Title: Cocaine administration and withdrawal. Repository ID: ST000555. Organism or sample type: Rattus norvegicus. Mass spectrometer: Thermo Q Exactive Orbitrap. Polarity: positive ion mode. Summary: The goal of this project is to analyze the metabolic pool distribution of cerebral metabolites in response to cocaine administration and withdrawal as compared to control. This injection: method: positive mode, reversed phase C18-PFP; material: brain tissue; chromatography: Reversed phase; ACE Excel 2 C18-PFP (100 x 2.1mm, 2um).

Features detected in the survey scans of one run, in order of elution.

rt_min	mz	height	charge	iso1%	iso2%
5.52	332.1	9.9e4	-	-	-
5.52	330.1	5.6e4	-	-	-
5.52	297.2	3.4e4	-	-	-
5.52	292.2	3.1e4	-	-	-
5.53	379.3	7.4e4	1	36	-
5.53	777.3	2.9e4	-	-	-
5.53	681.3	3.6e4	-	-	-
5.54	308.5	9.9e4	1	23	-
5.54	300.4	8.6e4	-	-	-
5.54	318.0	8.3e4	1	30	-
5.54	316.2	8.3e4	-	-	-
5.54	544.4	6.1e4	-	-	-
5.54	679.4	6.0e4	1	63	-
5.54	326.3	5.8e4	-	-	-
5.54	443.5	3.8e4	-	-	-
5.54	615.4	3.0e4	-	-	-
5.54	694.2	2.8e4	-	-	-
5.55	502.4	1.0e5	1	38	-
5.55	325.4	1.0e5	-	-	-
5.55	317.3	9.2e4	-	-	-
5.55	96.2	9.2e4	-	-	-
5.55	641.5	5.1e4	-	-	-
5.55	583.7	3.3e4	-	-	-
5.55	584.7	2.9e4	-	-	-
5.55	341.4	2.7e4	-	-	-
5.56	665.6	8.2e4	-	-	-
5.56	355.2	7.0e4	-	-	-
5.56	635.5	3.8e4	-	-	-
5.56	318.3	3.4e4	-	-	-
5.56	657.4	2.7e4	-	-	-
5.56	422.2	6.2e4	1	44	-
5.56	693.2	3.9e4	-	-	-
5.56	690.1	2.8e4	-	-	-
5.57	335.3	6.4e4	-	-	-
5.57	301.3	5.7e4	1	33	-
5.57	296.2	5.3e4	-	-	-
5.57	427.4	4.4e4	-	-	-
5.58	333.2	3.6e4	-	-	-
5.58	656.3	3.0e4	-	-	-
5.58	268.6	3.7e4	-	-	-
5.58	271.3	3.2e4	-	-	-
5.58	643.3	2.8e4	-	-	-
5.59	288.2	3.7e4	-	-	-
5.60	282.5	5.1e4	-	-	-
5.60	256.4	4.9e4	-	-	-
5.60	456.4	4.5e4	-	-	-
5.60	274.4	2.8e4	-	-	-
5.61	608.4	1.1e5	-	-	-
5.61	256.7	7.8e4	-	-	-
5.61	191.2	7.4e4	-	-	-
5.61	114.2	6.5e4	-	-	-
5.61	900.6	3.6e4	-	-	-
5.61	461.5	3.1e4	-	-	-
5.61	157.2	3.0e4	-	-	-
5.61	342.2	6.3e4	-	-	-
5.61	398.2	4.9e4	-	-	-
5.61	691.6	3.6e4	-	-	-
5.61	403.5	3.3e4	-	-	-
5.61	433.1	3.0e4	-	-	-
5.61	570.5	2.8e4	-	-	-
5.61	752.5	2.8e4	-	-	-
5.61	168.2	2.7e4	-	-	-
5.62	565.2	6.7e4	-	-	-
5.62	346.2	5.2e4	-	-	-
5.62	567.3	5.0e4	1	47	-
5.62	547.3	4.5e4	-	-	-
5.62	464.4	3.5e4	-	-	-
5.62	351.3	3.4e4	-	-	-
5.62	592.4	3.1e4	-	-	-
5.62	299.3	3.1e4	-	-	-
5.62	882.8	3.1e4	-	-	-
5.62	697.5	3.0e4	1	72	-
5.62	874.5	2.9e4	1	82	-
5.62	877.7	2.8e4	-	-	-
5.63	648.5	7.4e4	-	-	-
5.63	344.3	7.3e4	-	-	-
5.63	563.2	6.8e4	1	45	-
5.63	345.1	6.7e4	-	-	-
5.63	336.5	5.8e4	-	-	-
5.63	341.0	5.5e4	-	-	-
5.63	708.2	5.4e4	1	50	-
5.63	352.3	5.3e4	-	-	-
5.63	566.3	5.1e4	-	-	-
5.63	539.3	4.5e4	-	-	-
5.63	713.4	3.7e4	1	46	-
5.63	750.4	3.4e4	1	57	-
5.63	614.2	3.2e4	-	-	-
5.63	687.6	2.7e4	-	-	-
5.63	480.1	2.6e4	-	-	-
5.64	354.4	5.9e4	-	-	-
5.64	538.3	5.7e4	-	-	-
5.64	692.2	5.5e4	-	-	-
5.64	890.2	3.3e4	1	67	-
5.64	710.1	3.1e4	-	-	-
5.64	716.4	2.7e4	-	-	-
5.64	923.5	4.2e4	-	-	-
5.64	363.2	4.0e4	-	-	-
5.64	331.2	4.0e4	-	-	-
5.64	356.2	3.0e4	-	-	-
5.65	327.3	1.0e5	1	20	-
5.65	322.2	8.5e4	1	35	-
5.65	347.3	5.0e4	-	-	-
5.65	361.2	4.6e4	-	-	-
5.65	305.3	4.1e4	-	-	-
5.65	612.4	4.1e4	-	-	-
5.66	878.7	3.4e4	1	72	-
5.66	463.3	3.0e4	-	-	-
5.67	872.0	3.6e4	-	-	-
5.67	733.5	4.8e4	-	-	-
5.67	593.5	4.1e4	-	-	-
5.68	735.9	9.2e4	1	55	-
5.68	339.3	5.6e4	-	-	-
5.68	614.5	5.0e4	-	-	-
5.68	922.5	4.7e4	-	-	-
5.68	298.2	4.5e4	-	-	-
5.68	366.2	4.2e4	-	-	-
5.68	604.5	2.9e4	-	-	-
5.69	615.5	4.3e4	-	-	-
5.69	616.6	4.2e4	-	-	-
5.69	605.5	3.4e4	-	-	-
5.69	303.3	3.0e4	-	-	-
5.69	337.3	1.1e5	1	31	-
5.69	606.3	5.1e4	-	-	-
5.69	315.1	4.9e4	-	-	-
5.69	591.4	4.4e4	-	-	-
5.69	367.0	4.4e4	-	-	-
5.69	490.7	3.8e4	-	-	-
5.69	613.6	3.6e4	-	-	-
5.69	617.4	3.4e4	-	-	-
5.69	758.5	3.1e4	1	77	-
5.69	389.1	3.1e4	-	-	-
5.69	504.5	2.8e4	-	-	-
5.69	805.9	2.8e4	-	-	-
5.69	478.3	2.6e4	-	-	-
5.70	167.1	1.1e5	-	-	-
5.70	96.2	7.5e4	-	-	-
5.70	872.5	5.6e4	-	-	-
5.70	104.3	4.7e4	-	-	-
5.70	548.2	4.6e4	1	46	-
5.70	906.0	3.6e4	-	-	-
5.70	192.3	3.4e4	-	-	-
5.70	505.2	2.8e4	-	-	-
5.70	577.0	2.7e4	-	-	-
5.70	262.9	2.6e4	-	-	-
5.73	809.5	3.2e4	-	-	-
5.74	797.7	4.0e4	-	-	-
5.74	308.3	3.5e4	-	-	-
5.74	808.7	2.7e4	-	-	-
5.75	737.8	4.0e4	-	-	-
5.75	300.3	1.0e5	1	34	-
5.75	315.1	6.1e4	-	-	-
5.75	268.9	3.6e4	-	-	-
5.75	324.2	3.6e4	-	-	-
5.76	257.0	4.8e4	-	-	-
5.76	329.4	3.9e4	-	-	-
5.76	274.6	2.7e4	-	-	-
5.76	509.4	2.7e4	-	-	-
5.78	332.1	4.9e4	-	-	-
5.78	282.8	4.1e4	-	-	-
5.79	691.7	2.8e4	-	-	-
5.80	872.4	5.6e4	-	-	-
5.80	675.6	3.3e4	-	-	-
5.80	329.6	3.0e4	-	-	-
5.81	375.0	7.2e4	-	-	-
5.81	632.2	6.3e4	-	-	-
5.81	160.4	5.9e4	-	-	-
5.81	600.6	5.0e4	-	-	-
5.81	408.3	4.8e4	1	41	-
5.81	809.8	4.6e4	-	-	-
5.81	922.1	4.5e4	-	-	-
5.81	598.6	3.5e4	-	-	-
5.81	466.4	3.2e4	-	-	-
5.81	924.5	3.1e4	-	-	-
5.81	674.6	3.1e4	-	-	-
5.81	410.1	2.9e4	-	-	-
5.81	493.2	2.8e4	-	-	-
5.81	597.4	2.7e4	-	-	-
5.81	647.3	2.6e4	-	-	-
5.81	583.3	2.6e4	-	-	-
5.82	848.4	9.5e4	1	61	-
5.82	815.8	5.2e4	1	69	27
5.82	284.4	4.8e4	1	30	-
5.82	405.8	4.4e4	-	-	-
5.82	828.8	3.6e4	-	-	-
5.82	582.2	3.4e4	-	-	-
5.82	416.8	5.6e4	-	-	-
5.82	692.1	4.3e4	-	-	-
5.82	873.5	4.0e4	-	-	-
5.82	577.4	2.8e4	-	-	-
5.83	898.5	9.5e4	1	84	-
5.83	642.1	7.9e4	1	47	-
5.83	609.4	7.3e4	-	-	-
5.83	591.4	4.5e4	-	-	-
5.83	886.5	3.8e4	-	-	-
5.83	853.7	3.3e4	-	-	-
5.83	796.5	3.2e4	-	-	-
5.83	633.3	3.1e4	-	-	-
5.83	239.3	2.7e4	-	-	-
5.83	637.5	2.7e4	-	-	-
5.84	827.7	5.4e4	-	-	-
